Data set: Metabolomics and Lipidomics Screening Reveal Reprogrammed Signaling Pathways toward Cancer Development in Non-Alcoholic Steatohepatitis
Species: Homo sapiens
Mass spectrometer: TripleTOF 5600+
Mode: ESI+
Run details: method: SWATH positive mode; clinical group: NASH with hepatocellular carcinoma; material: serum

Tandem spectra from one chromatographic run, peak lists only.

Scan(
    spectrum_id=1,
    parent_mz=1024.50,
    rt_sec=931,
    productMz=[1022.3279, 1021.9953, 1021.7917, 1020.3377, 1016.8839, 1012.2459, 1009.1989, 1006.5707, 1005.9758, 1005.6007, 1005.3246, 1004.7982, 702.3464, 416.2158],
    rel=[56, 84, 77, 63, 58, 78, 76, 58, 65, 60, 60, 100, 59, 73]
)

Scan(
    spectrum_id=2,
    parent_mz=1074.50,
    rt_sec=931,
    productMz=[1070.3309, 1068.5621, 1065.5854, 1065.4437, 1063.5178, 1060.0012, 1058.5928, 1056.5214, 1052.5869, 1052.4055, 1050.5319, 996.1088, 702.3460, 416.2128],
    rel=[87, 56, 51, 66, 90, 82, 67, 59, 51, 51, 84, 60, 73, 100]
)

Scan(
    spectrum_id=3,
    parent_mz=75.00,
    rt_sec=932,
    productMz=[72.0816, 70.0651, 69.0439, 67.0356, 65.0414, 61.0280, 60.0805, 60.0502, 59.0497, 56.0503, 55.0528, 53.0392, 53.0030, 51.0206],
    rel=[7, 9, 25, 6, 4, 9, 6, 9, 100, 8, 7, 5, 16, 4]
)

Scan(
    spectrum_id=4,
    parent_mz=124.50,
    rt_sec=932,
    productMz=[122.0977, 121.0877, 121.0285, 120.0830, 119.0887, 118.0866, 109.0105, 77.0384, 73.0643, 72.0823, 65.0384, 59.0734, 59.0489, 58.0654],
    rel=[10, 10, 14, 10, 14, 100, 8, 11, 18, 13, 24, 28, 20, 61]
)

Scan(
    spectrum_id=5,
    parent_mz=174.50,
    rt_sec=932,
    productMz=[163.0376, 158.1532, 152.0629, 149.0214, 135.0421, 129.0630, 128.0592, 107.0816, 105.0694, 93.0682, 91.0522, 84.9590, 73.0633, 59.0492],
    rel=[30, 100, 20, 67, 52, 26, 21, 32, 34, 25, 21, 27, 27, 21]
)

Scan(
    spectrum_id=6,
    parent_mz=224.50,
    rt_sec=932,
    productMz=[220.1781, 217.1066, 214.2514, 214.0946, 207.1603, 206.1589, 205.1568, 173.0821, 165.0547, 159.0620, 149.0226, 121.0281, 93.0691, 73.0635],
    rel=[43, 30, 96, 20, 22, 23, 78, 20, 32, 22, 100, 19, 20, 20]
)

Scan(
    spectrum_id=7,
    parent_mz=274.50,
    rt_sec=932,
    productMz=[270.2819, 257.3050, 256.3015, 255.1712, 205.0876, 201.0446, 161.0981, 150.0274, 149.0237, 144.1743, 133.0989, 121.0261, 57.0699],
    rel=[2, 11, 54, 2, 8, 3, 2, 12, 100, 4, 3, 4, 4]
)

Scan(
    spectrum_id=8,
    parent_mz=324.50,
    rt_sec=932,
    productMz=[318.2765, 317.1136, 314.3392, 312.3245, 308.2508, 307.2482, 295.2254, 279.2303, 277.2160, 173.1498, 115.1087, 112.8944, 98.9824, 59.0487],
    rel=[15, 21, 33, 67, 21, 100, 25, 73, 21, 18, 14, 26, 15, 39]
)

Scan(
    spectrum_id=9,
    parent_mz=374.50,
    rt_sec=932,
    productMz=[370.2926, 360.2993, 359.2985, 358.2939, 353.2055, 302.1860, 299.2203, 293.1861, 292.2012, 268.2631, 209.1268, 149.0214, 105.0680, 85.0271],
    rel=[7, 6, 36, 100, 9, 15, 14, 11, 8, 9, 6, 7, 5, 27]
)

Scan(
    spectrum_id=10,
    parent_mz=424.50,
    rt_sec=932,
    productMz=[421.3178, 417.2086, 416.2079, 415.2151, 414.2147, 412.2963, 411.2878, 409.2790, 409.1654, 391.2838, 387.1834, 377.2609, 376.2570, 257.0728],
    rel=[13, 5, 14, 29, 100, 7, 6, 9, 8, 5, 5, 8, 34, 14]
)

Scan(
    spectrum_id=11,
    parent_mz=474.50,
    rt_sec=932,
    productMz=[467.1417, 466.3248, 465.3167, 464.2828, 447.3137, 447.1174, 445.1209, 431.3068, 430.3044, 429.3011, 429.0916, 385.3138, 342.0172, 341.0202],
    rel=[7, 7, 16, 4, 12, 5, 9, 6, 32, 100, 6, 5, 5, 10]
)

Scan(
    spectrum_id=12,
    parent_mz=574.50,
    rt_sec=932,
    productMz=[569.1754, 568.1675, 567.1650, 566.2377, 557.2632, 555.1556, 553.2657, 551.1900, 542.2120, 500.3100, 482.2990, 465.2868, 464.2827, 311.2613],
    rel=[55, 32, 88, 12, 11, 11, 16, 25, 13, 12, 16, 35, 100, 11]
)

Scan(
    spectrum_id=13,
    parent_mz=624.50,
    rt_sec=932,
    productMz=[621.2072, 617.4665, 616.4639, 616.1696, 613.1870, 612.1865, 611.1823, 610.1824, 603.2949, 520.2534, 357.0688, 356.0743, 355.0676, 221.0833],
    rel=[20, 20, 47, 34, 28, 40, 62, 100, 23, 22, 18, 19, 76, 21]
)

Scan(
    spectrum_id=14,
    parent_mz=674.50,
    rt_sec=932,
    productMz=[665.3866, 661.2947, 660.3002, 659.2759, 657.3393, 656.3770, 655.1828, 653.1182, 652.3334, 558.2059, 465.2985, 429.0882, 355.0714, 341.0219],
    rel=[22, 25, 26, 100, 25, 26, 22, 26, 49, 25, 25, 30, 22, 22]
)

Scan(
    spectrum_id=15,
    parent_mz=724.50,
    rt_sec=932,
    productMz=[721.3435, 718.4253, 717.3758, 716.3500, 715.3441, 713.4631, 713.3067, 710.3141, 709.3029, 705.3933, 704.3337, 701.5499, 701.2664, 358.2948],
    rel=[54, 54, 60, 49, 54, 62, 63, 48, 66, 79, 58, 75, 47, 100]
)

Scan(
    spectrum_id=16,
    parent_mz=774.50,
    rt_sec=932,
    productMz=[770.3041, 769.3059, 765.3577, 764.3483, 763.3932, 760.2189, 759.2266, 758.2271, 756.4332, 730.3052, 729.3174, 415.2220, 414.2163, 398.2463],
    rel=[19, 39, 40, 58, 15, 16, 23, 26, 11, 11, 24, 24, 100, 13]
)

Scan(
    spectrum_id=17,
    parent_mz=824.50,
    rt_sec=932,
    productMz=[820.4662, 819.4662, 814.5193, 811.4302, 807.4470, 806.3892, 805.4003, 803.2809, 802.9777, 801.0233, 800.5712, 656.1773, 425.1336, 414.2158],
    rel=[44, 67, 83, 62, 69, 64, 66, 50, 44, 55, 62, 45, 100, 62]
)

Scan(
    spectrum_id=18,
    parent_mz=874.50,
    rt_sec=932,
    productMz=[871.4871, 865.9678, 865.4473, 862.9719, 862.3361, 861.5102, 857.5015, 856.4727, 855.4935, 851.4355, 848.6014, 785.2579, 577.5206, 414.2056],
    rel=[61, 50, 70, 61, 61, 61, 100, 50, 64, 49, 49, 48, 59, 48]
)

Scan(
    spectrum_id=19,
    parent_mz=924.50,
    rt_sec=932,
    productMz=[920.8928, 920.5872, 920.4578, 913.8998, 912.8650, 910.4985, 910.2105, 908.4012, 907.2499, 906.2707, 905.4297, 816.4198, 770.2932, 416.2094],
    rel=[100, 72, 81, 66, 69, 77, 77, 63, 83, 80, 66, 68, 69, 67]
)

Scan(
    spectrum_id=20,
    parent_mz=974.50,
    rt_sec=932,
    productMz=[968.0620, 967.5638, 966.5326, 962.4313, 961.4685, 957.4559, 955.7438, 954.9701, 872.9510, 692.3707, 585.1850, 416.2182, 398.2001, 120.0825],
    rel=[45, 100, 76, 67, 60, 45, 54, 53, 45, 77, 54, 75, 51, 51]
)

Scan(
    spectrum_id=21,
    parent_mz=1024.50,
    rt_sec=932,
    productMz=[1022.0248, 1018.1125, 1015.4964, 1014.3092, 1012.6025, 1010.6348, 1008.5320, 1007.5621, 1005.5452, 1003.4904, 684.3169, 645.3262, 417.2159, 416.2120],
    rel=[48, 66, 57, 77, 50, 55, 50, 69, 100, 50, 57, 53, 58, 74]
)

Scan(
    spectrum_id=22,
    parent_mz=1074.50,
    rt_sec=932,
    productMz=[1072.5581, 1071.7578, 1070.5184, 1069.7665, 1069.4652, 1069.3145, 1067.5903, 1067.4408, 1061.6398, 1054.3259, 1053.6282, 1049.1049, 416.2211, 288.1572],
    rel=[72, 87, 98, 72, 87, 98, 76, 93, 93, 100, 79, 71, 86, 81]
)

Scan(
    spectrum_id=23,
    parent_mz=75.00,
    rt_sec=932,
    productMz=[72.0791, 71.0667, 70.0673, 69.0435, 67.0518, 61.0328, 60.0798, 60.0481, 59.0502, 58.9953, 58.0649, 56.0484, 53.0398, 53.0014],
    rel=[6, 4, 4, 12, 5, 9, 7, 5, 100, 4, 5, 3, 6, 6]
)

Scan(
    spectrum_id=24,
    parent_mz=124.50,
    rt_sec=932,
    productMz=[122.0968, 121.0882, 121.0305, 120.0854, 119.0894, 118.0861, 114.0922, 109.0110, 73.0645, 72.0811, 65.0376, 59.0731, 59.0492, 58.0649],
    rel=[18, 13, 21, 11, 11, 100, 20, 9, 20, 11, 14, 15, 32, 58]
)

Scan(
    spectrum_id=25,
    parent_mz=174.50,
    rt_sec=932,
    productMz=[170.1017, 163.0361, 162.0881, 161.0970, 158.1529, 158.0986, 157.0767, 153.0766, 150.1183, 149.0223, 135.0988, 135.0424, 105.0708, 73.0644],
    rel=[25, 22, 19, 21, 100, 30, 23, 19, 19, 67, 28, 47, 32, 19]
)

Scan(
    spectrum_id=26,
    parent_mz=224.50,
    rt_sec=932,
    productMz=[222.1150, 220.1837, 219.1747, 214.2553, 205.1585, 193.1614, 165.0575, 159.0653, 149.0247, 145.1031, 131.0858, 93.0700, 91.0536, 77.0392],
    rel=[18, 33, 16, 83, 100, 16, 26, 31, 95, 22, 21, 21, 19, 16]
)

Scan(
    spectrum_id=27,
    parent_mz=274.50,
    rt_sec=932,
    productMz=[270.2791, 263.1945, 257.3026, 256.3002, 241.1671, 205.0849, 201.0424, 150.0252, 149.0237, 144.1736, 133.0996, 121.0307, 57.0693],
    rel=[2, 2, 11, 51, 2, 8, 3, 12, 100, 4, 2, 3, 4]
)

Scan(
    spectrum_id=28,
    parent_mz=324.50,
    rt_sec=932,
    productMz=[317.1118, 314.3419, 313.3297, 312.3214, 308.2505, 307.2456, 295.2242, 280.2350, 279.2268, 277.2157, 173.1518, 115.1108, 112.8945, 59.0489],
    rel=[16, 25, 17, 49, 21, 100, 26, 15, 62, 14, 23, 14, 15, 25]
)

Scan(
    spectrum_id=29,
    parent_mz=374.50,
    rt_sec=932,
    productMz=[370.2932, 360.2993, 359.2975, 358.2942, 355.2372, 353.2074, 302.1851, 299.2189, 293.1853, 292.1974, 268.2602, 197.1882, 149.0212, 85.0268],
    rel=[9, 8, 38, 100, 6, 14, 13, 15, 10, 7, 11, 6, 6, 27]
)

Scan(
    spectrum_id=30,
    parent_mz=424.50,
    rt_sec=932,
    productMz=[421.3166, 417.2597, 416.2144, 415.2220, 414.2138, 413.2716, 412.3041, 409.2762, 409.1632, 385.3046, 377.2572, 376.2579, 257.0714, 112.8942],
    rel=[17, 5, 15, 32, 100, 7, 10, 9, 12, 5, 9, 31, 18, 5]
)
